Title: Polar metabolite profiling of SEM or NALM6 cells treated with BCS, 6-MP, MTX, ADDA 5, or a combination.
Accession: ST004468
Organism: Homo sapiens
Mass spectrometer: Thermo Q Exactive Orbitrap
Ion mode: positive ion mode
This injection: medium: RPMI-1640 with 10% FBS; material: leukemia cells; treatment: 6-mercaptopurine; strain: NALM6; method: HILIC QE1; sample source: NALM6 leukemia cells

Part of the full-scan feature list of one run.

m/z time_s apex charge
180.095 217 1.2e5 -
315.118 218 4.2e5 -
241.154 218 3.3e5 -
136.112 218 1.4e5 -
101.066 218 1.4e5 -
190.070 218 1.1e5 -
309.126 218 8.9e4 -
124.124 220 7.3e5 -
381.170 222 1.2e5 -
540.036 222 1.2e5 -
303.070 222 1.1e5 -
139.050 223 6.1e5 -
155.045 223 5.6e5 -
114.055 223 3.3e5 -
225.069 223 2.9e5 -
73.076 223 2.7e5 -
173.055 223 1.6e5 -
191.066 223 1.4e5 -
150.127 223 1.3e5 -
184.108 223 1.2e5 -
223.071 223 1.0e5 -
158.081 223 9.8e4 -
89.071 223 9.4e4 -
266.113 223 9.3e4 -
140.070 223 9.1e4 -
159.157 223 7.2e4 -
237.086 225 3.6e5 -
294.053 225 1.4e5 -
87.055 225 1.3e5 -
160.060 225 9.8e4 -
217.081 226 4.8e5 -
199.071 226 2.8e5 -
377.984 226 2.5e5 -
610.983 226 1.8e5 -
367.059 226 1.7e5 -
98.074 226 1.4e5 -
80.049 226 1.0e5 -
614.002 226 9.7e4 -
124.067 226 9.5e4 -
426.005 226 9.2e4 -
